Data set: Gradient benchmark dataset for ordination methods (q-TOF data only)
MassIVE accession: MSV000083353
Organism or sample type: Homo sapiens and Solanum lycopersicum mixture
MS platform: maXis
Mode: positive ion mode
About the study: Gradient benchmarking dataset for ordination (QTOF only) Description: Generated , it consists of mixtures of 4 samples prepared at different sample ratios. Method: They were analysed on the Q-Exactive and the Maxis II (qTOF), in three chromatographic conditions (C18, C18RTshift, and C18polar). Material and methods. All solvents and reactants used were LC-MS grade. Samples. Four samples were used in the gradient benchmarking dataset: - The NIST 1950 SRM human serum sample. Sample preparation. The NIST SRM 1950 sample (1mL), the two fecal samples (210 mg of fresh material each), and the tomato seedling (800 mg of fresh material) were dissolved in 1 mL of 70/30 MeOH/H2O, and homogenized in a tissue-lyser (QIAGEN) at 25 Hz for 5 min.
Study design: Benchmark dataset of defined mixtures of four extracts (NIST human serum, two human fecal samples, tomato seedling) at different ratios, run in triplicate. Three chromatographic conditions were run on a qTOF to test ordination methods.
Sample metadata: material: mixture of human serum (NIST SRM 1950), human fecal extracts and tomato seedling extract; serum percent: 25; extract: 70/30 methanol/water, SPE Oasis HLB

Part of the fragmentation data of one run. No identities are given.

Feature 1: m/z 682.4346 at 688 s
138.0544	36
161.1304	27
189.1639	85
201.1634	64
203.1791	100
213.1643	30
405.3549	69
423.3616	28
527.3948	42
538.5180	29

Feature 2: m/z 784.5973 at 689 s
184.0719	87
185.0740	5
195.1385	4
221.1561	4
339.2679	8
357.2784	100
358.2797	29
359.2856	6

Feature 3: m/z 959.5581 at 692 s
291.1938	13
347.0930	19
537.2615	15
681.3398	100
682.3531	51
683.3582	14
789.5594	40
790.5763	41
797.5143	18

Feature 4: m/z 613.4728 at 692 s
121.0989	21
133.0996	15
161.1303	17
259.2042	30
261.2184	27
333.2456	16
335.2579	35
337.2714	16
595.4685	18
613.4803	100

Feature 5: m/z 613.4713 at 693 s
109.0985	53
119.0839	39
135.1155	41
147.1159	38
149.1304	39
161.1323	43
259.2034	60
261.2192	86
335.2583	100
337.2732	41

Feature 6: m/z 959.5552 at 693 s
261.2247	4
335.2576	5
519.2880	7
681.2203	5
681.3450	100
682.3516	35
683.3458	8
797.5247	12
798.5181	6

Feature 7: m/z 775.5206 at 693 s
121.1006	10
147.1161	11
173.1324	10
259.2063	13
261.2189	38
335.2571	100
336.2610	28
337.2661	10
369.2446	9
613.4783	17

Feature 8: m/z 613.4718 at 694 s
133.1000	38
145.0991	35
159.1159	37
161.1310	47
173.1318	39
259.2049	49
261.2209	74
335.2573	100
337.2722	37
595.4736	37

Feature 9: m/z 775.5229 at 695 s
135.1155	12
147.1161	8
173.1318	9
259.2034	10
261.2196	18
333.2413	10
335.2573	100
336.2614	20
369.2395	8
613.4795	11

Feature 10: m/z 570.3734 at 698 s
182.0487	100
194.0492	26
196.0628	22
250.1114	29
284.2980	7
311.2929	13
490.0209	7
502.3203	30
514.3200	25
568.5692	9

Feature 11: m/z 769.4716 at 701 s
121.0983	8
175.1426	8
184.0711	16
189.1561	7
463.2647	8
489.2378	9
491.2557	10
600.4207	8
767.4741	44
769.4810	100

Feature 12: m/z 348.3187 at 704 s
87.0999	42
95.0834	42
112.0741	100
138.0888	82
139.1019	56
152.1025	37
163.0802	42
166.1247	36
194.1376	45
208.1668	49

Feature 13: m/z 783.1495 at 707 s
184.0722	100
342.3114	4
783.1600	19

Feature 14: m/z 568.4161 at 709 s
119.0826	54
131.0838	38
145.0994	100
157.1003	43
159.1168	64
173.1326	38
185.1335	43
195.1151	45
197.1322	61
209.1287	52

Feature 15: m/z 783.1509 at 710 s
124.9923	4
184.0408	6
184.0738	100
223.0648	5
311.2433	4
643.2917	14
644.2943	9

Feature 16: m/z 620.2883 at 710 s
393.9711	14
413.9777	9
455.9868	11
475.9948	14
477.9902	23
540.0060	68
558.0175	22
561.2860	100
562.2883	34
593.2785	15

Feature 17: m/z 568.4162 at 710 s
133.1004	49
145.1002	100
157.0998	75
159.1153	62
171.1149	52
173.1320	64
183.1153	48
185.1320	54
197.1313	60
209.1314	49

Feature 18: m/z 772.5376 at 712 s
184.0739	24
255.2092	11
313.2617	13
314.2784	10
362.3054	100
363.3069	25
654.4130	6
695.5884	6
712.5832	9
713.5810	8

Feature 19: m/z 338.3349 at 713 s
93.0686	73
95.0836	89
97.0995	58
100.0745	65
107.0835	79
111.0794	59
114.0903	70
121.0993	86
135.1158	100
149.1309	67

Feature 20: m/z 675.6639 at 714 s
111.1152	9
128.1059	7
149.1330	7
184.0726	30
184.1684	7
303.3030	18
321.3144	34
322.3185	6
338.3410	100
339.3423	22

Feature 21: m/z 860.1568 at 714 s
175.1127	6
223.0079	5
241.1954	7
466.3180	7
716.4861	6
860.1617	100

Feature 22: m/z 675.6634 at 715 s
114.0903	7
135.1146	9
149.1310	7
184.0713	8
212.2000	6
303.3035	21
321.3156	34
322.3177	7
338.3407	100
339.3448	23

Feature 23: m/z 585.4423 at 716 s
133.0997	31
145.0985	29
159.1165	22
161.1322	26
173.1312	26
307.2283	28
335.2588	27
558.0148	31
567.4406	23
585.4480	100

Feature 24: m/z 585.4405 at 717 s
121.1004	94
133.1001	83
135.1154	88
147.1158	100
149.1313	87
161.1316	79
173.1322	76
307.2268	100
335.2557	89
567.4398	81

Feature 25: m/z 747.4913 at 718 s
121.0989	13
149.1322	14
215.1789	12
233.1915	16
261.2217	21
307.2265	100
308.2288	19
335.2578	61
336.2621	14
585.4505	27

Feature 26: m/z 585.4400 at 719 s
121.1003	78
133.0998	76
135.1158	84
147.1156	80
159.1162	76
173.1322	75
215.1794	66
307.2264	100
335.2583	98
567.4399	84

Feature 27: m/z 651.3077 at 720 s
473.2332	6
503.2443	5
559.2692	100
560.2734	35
561.2723	6
577.2853	6
587.2661	23
588.2646	11
619.2910	60
620.2913	24

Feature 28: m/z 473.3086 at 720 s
121.1008	5
249.0654	41
252.0462	5
305.1296	58
306.1372	11
307.1064	6
361.1329	5
361.1917	100
362.1964	21
417.2545	11

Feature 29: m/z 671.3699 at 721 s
286.0265	21
287.0310	5
288.0238	7
308.2949	100
309.2973	24
318.0515	15
346.0817	5
364.0968	9
669.4781	5

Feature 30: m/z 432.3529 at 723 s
135.0773	9
151.0728	14
152.0792	8
164.0801	18
173.0944	9
189.0918	18
191.1067	100
192.1097	12
193.1165	7
203.0914	4

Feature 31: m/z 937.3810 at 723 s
95.0850	6
491.2672	13
657.3415	13
681.3550	6
769.4824	100
770.4940	21
771.4826	8
934.1754	6
935.4517	4
935.5750	59

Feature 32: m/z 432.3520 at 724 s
135.0784	6
151.0744	36
152.0802	10
163.1133	5
164.0832	18
177.0865	5
189.0908	12
191.1063	100
192.1093	12
205.1190	6

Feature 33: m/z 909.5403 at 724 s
305.9758	2
365.1147	2
491.2535	3
653.2903	5
653.3173	7
659.3592	4
769.4896	19
770.4742	5
771.4932	4
909.5530	100

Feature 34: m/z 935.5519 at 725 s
335.2549	10
435.0696	10
557.2812	9
627.4045	10
657.3411	9
658.3570	10
681.3387	19
683.3435	11
769.4814	100
770.4996	38

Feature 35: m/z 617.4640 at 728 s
331.9515	24
335.2176	31
336.2213	19
339.2508	51
393.9712	31
476.0002	16
477.9908	35
540.0071	100
558.0191	21
561.2803	18

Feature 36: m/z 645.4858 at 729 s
129.0696	4
143.0865	5
329.1785	4
335.1791	5
391.2065	5
437.2817	4
519.3983	5
643.4528	7
645.4901	100

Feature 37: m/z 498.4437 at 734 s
196.2054	20
208.2050	100
209.2089	20
226.2151	11

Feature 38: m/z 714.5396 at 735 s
250.2516	18
251.2516	10
262.2526	100
263.2571	19
280.2640	12
435.2700	9
516.4775	14
517.4814	9
534.4847	12
535.4913	6

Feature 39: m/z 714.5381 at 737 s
233.2261	4
250.2526	10
262.2522	100
263.2552	18
272.2577	5
280.2618	11
516.4756	12
517.4796	6
534.4877	9

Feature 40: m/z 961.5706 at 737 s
195.0971	20
336.2573	21
337.2783	22
519.2895	23
681.3426	90
682.3669	23
683.3636	100
684.3497	25
736.5353	38
799.5278	25

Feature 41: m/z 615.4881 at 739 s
95.0845	41
109.1003	40
135.1156	42
147.1173	34
182.0496	100
261.2191	56
335.2565	66
337.2715	98
338.2766	41
597.4859	63

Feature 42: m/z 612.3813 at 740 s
182.0484	100
194.0516	12
196.0627	24
250.1121	23
261.2196	7
337.2729	11
544.3272	33
545.3326	9
556.3257	18
557.3345	12

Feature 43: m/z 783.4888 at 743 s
184.0726	100
185.0742	6
210.2251	5
372.2601	5
480.2739	4
505.2730	14
506.2729	6
519.2879	5

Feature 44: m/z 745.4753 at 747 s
137.0931	6
184.0775	14
197.1364	6
262.2492	9
491.2558	22
492.2642	10
495.2923	19
550.5259	14
576.5116	6
745.4838	100

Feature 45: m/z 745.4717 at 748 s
148.9934	9
184.0732	14
237.2150	9
307.2163	11
324.3259	9
491.2602	100
492.2721	17
495.2971	44
496.2980	9
550.5193	20

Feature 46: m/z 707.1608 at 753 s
134.9817	11
184.0711	11
223.0630	9
357.0620	9
359.0277	7
495.2697	8
575.5050	7
593.4498	12
607.3746	7
707.1664	100

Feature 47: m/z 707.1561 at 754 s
223.0633	49
285.0073	68
299.0624	84
301.0585	68
355.0734	65
356.0734	57
357.0651	100
359.0296	74
360.0259	51
361.0257	73

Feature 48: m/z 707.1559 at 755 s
223.0631	62
225.0557	33
299.0594	64
300.0618	37
301.0595	37
355.0689	69
356.0706	65
357.0674	100
359.0266	34
361.0261	51

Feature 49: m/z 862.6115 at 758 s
252.2680	8
264.2681	100
265.2715	22
282.2755	13
502.4959	10
520.5094	34
521.5104	12
844.6036	6

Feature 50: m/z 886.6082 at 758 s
161.1365	5
323.2685	7
341.2816	11
357.2763	17
492.3216	7
494.3282	100
495.3273	43
496.3324	7
884.6085	38
886.6008	10

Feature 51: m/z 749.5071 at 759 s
135.1157	15
149.1361	13
161.1334	19
217.1955	13
309.2406	100
310.2450	20
335.2557	69
336.2639	23
569.4683	14
587.4637	13

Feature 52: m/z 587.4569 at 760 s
121.0977	21
147.1160	23
149.1315	25
161.1314	19
261.2230	32
309.2415	36
335.2591	33
558.0132	24
569.4539	27
587.4654	100

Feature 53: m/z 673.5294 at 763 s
199.1451	8
215.1813	8
227.1437	16
245.1557	24
309.2574	60
310.2646	10
337.2524	39
338.2560	11
355.2627	100
356.2668	29

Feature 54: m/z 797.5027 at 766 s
163.1482	8
184.0728	27
336.2598	8
364.3136	9
519.2931	100
520.2924	29
538.5092	7
539.5270	8
629.4880	10
794.5584	11

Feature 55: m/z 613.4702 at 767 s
119.0842	41
121.1000	43
147.1162	43
149.1315	58
259.2042	66
261.2207	87
335.2560	100
337.2697	39
539.4416	43
595.4677	61

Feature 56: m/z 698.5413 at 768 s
250.2507	8
262.2524	100
263.2546	23
280.2625	15
518.4912	8
680.5476	5
696.5187	5

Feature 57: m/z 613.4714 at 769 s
109.0999	44
135.1157	48
147.1151	40
149.1314	43
159.1157	47
259.2058	51
261.2205	71
335.2579	100
337.2721	49
595.4705	49

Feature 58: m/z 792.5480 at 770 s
121.0986	7
135.1149	6
145.0997	5
259.2067	5
261.2216	22
335.2576	100
336.2603	27
337.2663	7
519.2935	13
595.4698	11

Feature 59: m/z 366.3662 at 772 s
121.1022	5
284.2934	100
285.3021	17

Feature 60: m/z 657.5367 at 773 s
149.1315	10
163.1465	9
175.1482	14
187.1467	12
229.1927	10
249.1829	11
261.1815	17
283.2604	9
357.2767	100
358.2828	26

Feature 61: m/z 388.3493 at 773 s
105.0746	6
107.0701	9
122.0951	100
123.0980	18
225.0433	5

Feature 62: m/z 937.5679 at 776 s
284.8196	31
659.3618	100
660.3662	33
681.3536	64
682.3530	59
775.5436	31
797.5195	83
798.5228	34
799.5123	24
935.1713	37

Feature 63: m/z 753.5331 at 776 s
133.0998	12
149.1277	11
243.2132	11
261.2242	44
262.2278	16
313.2733	100
314.2767	32
335.2565	66
336.2626	21
573.4874	19

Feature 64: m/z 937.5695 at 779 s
313.2728	9
335.2554	11
347.0932	10
659.3621	65
660.3579	18
681.3433	100
682.3522	37
683.3517	11
775.5322	24
776.5363	13

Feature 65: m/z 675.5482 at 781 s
163.1517	8
201.1626	8
215.1819	9
221.1497	8
247.1722	11
247.2395	11
311.2770	7
321.2560	8
357.2801	100
358.2829	18

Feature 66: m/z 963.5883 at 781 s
338.2747	3
683.3511	13
684.3672	5
963.5987	100

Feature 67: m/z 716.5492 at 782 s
195.0012	7
252.2688	23
264.2675	100
265.2709	28
266.2813	6
282.2746	10
283.2854	8
518.5004	16
519.4938	8
520.4951	6

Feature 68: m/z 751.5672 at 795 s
195.1378	12
215.1817	11
221.1508	9
243.2150	6
275.2008	8
339.2654	13
357.2794	100
358.2827	25
359.2875	9
625.4395	9

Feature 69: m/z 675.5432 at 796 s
149.1324	7
215.1792	8
247.1694	7
247.2411	10
261.1842	10
265.2516	8
275.1997	10
339.2688	11
357.2776	100
358.2820	24

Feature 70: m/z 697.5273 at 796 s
149.1349	31
243.2100	29
321.2516	30
323.2556	100
324.2614	30
339.2674	43
401.2601	41
414.2986	70
415.2973	38
573.4965	60

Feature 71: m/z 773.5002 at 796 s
184.0743	79
277.1785	38
311.2602	35
413.1912	31
495.2878	100
496.2989	89
519.2913	56
520.2985	34
521.3033	36
613.4426	34

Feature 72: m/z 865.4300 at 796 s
323.2660	4
697.5393	100
698.5398	48
699.5437	12

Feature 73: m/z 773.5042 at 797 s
185.0434	14
243.0851	24
313.2660	13
335.2676	13
473.3178	16
495.2923	100
496.2958	28
519.2974	74
520.2955	22
521.3121	22

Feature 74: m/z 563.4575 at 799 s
109.1011	20
121.1001	25
135.1169	23
173.1335	19
215.1790	62
233.1897	64
307.2256	53
313.2724	100
314.2766	22
334.2390	21

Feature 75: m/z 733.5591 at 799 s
135.1162	13
149.1305	21
195.1375	16
203.1767	13
209.1488	22
221.1470	16
263.2010	14
357.2765	100
358.2805	32
359.2924	41

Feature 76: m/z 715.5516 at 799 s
135.1172	15
163.1467	18
209.1519	17
247.1689	14
321.2583	14
323.2708	18
357.2786	100
358.2850	18
359.2904	72
360.3006	20

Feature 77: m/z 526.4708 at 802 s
224.2352	16
236.2356	100
237.2401	17
238.2413	4
251.0834	4
254.2473	11
255.2501	5

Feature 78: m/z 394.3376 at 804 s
134.0925	100
237.0652	48
257.2707	46
322.2524	79

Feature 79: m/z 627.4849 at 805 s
95.0835	7
147.1156	7
237.2168	23
266.2535	10
294.2394	7
395.9740	8
479.9957	8
542.0139	9
624.0345	100
625.0422	25

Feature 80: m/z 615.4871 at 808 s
95.0832	27
107.0833	21
135.1153	28
259.2064	21
261.2195	45
335.2602	47
337.2741	71
597.4898	32
598.4893	21
615.4949	100

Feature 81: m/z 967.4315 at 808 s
519.2892	6
521.3079	13
797.3453	4
799.5325	100
800.5387	54
801.5443	13

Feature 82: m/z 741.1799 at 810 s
149.0456	18
167.0535	42
225.0431	28
239.0947	32
299.0616	100
300.0619	20
344.9752	19
355.0699	17
359.0287	57
415.0346	18

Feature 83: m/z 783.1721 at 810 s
781.1867	100

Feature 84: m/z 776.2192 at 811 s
223.0633	34
225.0427	16
285.0094	26
299.0608	56
355.0698	100
356.0698	32
357.0662	17
359.0285	44
371.1006	23
429.0875	19

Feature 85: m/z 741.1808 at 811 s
167.0545	43
225.0423	25
239.0944	33
281.0506	17
299.0610	100
300.0626	27
344.9768	22
359.0282	55
360.0294	20
415.0350	21

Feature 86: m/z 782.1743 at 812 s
223.0621	32
299.0664	39
300.0623	31
301.0605	36
355.0721	48
356.0704	69
357.0683	100
358.0681	57
359.0281	31
361.0249	43

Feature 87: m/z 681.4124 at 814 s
481.2133	68
482.2168	21
513.2372	100
514.2454	36
535.2948	26
537.2734	59
569.3009	90
570.3165	23
593.3343	21
625.3640	43

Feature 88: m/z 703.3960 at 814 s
228.1457	14
483.2354	14
497.2832	11
645.3664	19
646.3607	12
671.3308	11
671.3854	100
672.3897	46
673.3951	10
690.3875	13

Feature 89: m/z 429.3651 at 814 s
149.0943	17
163.1106	14
165.0907	100
166.0918	9
177.0901	25
179.1051	6
191.1064	30
205.1216	22
219.1397	10
233.1515	6

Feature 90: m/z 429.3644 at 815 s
149.0961	14
163.1106	14
165.0901	100
166.0941	10
175.1100	8
177.0897	21
191.1051	20
205.1214	19
219.1382	9
233.1535	7

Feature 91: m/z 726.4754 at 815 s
496.2717	14
513.2336	12
551.3314	17
569.2982	15
570.3009	12
625.3588	11
626.3632	15
685.4349	100
686.4394	50
687.4382	22

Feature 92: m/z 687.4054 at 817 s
95.0865	7
123.0392	5
263.2380	7
313.2675	6
573.4750	5
575.4923	19
576.5040	13
685.4334	88
685.5533	28
687.4144	100

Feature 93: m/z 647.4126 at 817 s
181.0867	31
423.1705	91
424.1787	37
479.2299	78
480.2395	37
535.3002	59
536.3010	34
591.3574	100
592.3614	37
645.5038	35

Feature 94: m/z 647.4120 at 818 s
367.1114	4
423.1712	17
479.2359	22
480.2369	4
481.2298	3
535.2946	17
536.2941	6
591.3581	14
592.3582	4
647.4203	100

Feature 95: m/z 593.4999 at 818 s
123.1150	8
245.2262	8
263.2375	29
310.3057	13
313.2714	100
314.2758	22
337.2733	72
338.2755	14
575.5199	11
576.5067	8

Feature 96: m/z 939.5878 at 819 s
659.3597	5
660.3652	2
683.3603	7
684.3580	3
777.5544	2
939.6008	100

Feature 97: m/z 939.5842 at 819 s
181.0834	19
313.2876	26
347.0967	21
659.3555	67
660.3764	30
683.3589	100
684.3655	53
778.5519	23

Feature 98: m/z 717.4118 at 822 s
402.2915	12
497.2780	28
498.2840	12
669.4023	75
670.4051	52
671.4218	19
687.4106	13
702.3990	100
703.3986	41
704.4023	11

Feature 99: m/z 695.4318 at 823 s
423.1644	9
479.2340	39
509.2440	18
535.2954	100
536.3041	30
565.3138	13
591.3566	92
592.3588	28
647.4238	54
648.4200	14

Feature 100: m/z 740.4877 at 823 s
479.2322	18
509.2524	23
535.3021	70
536.3058	22
591.3566	64
592.3592	27
647.4239	100
648.4250	49
649.4208	13
695.4424	11
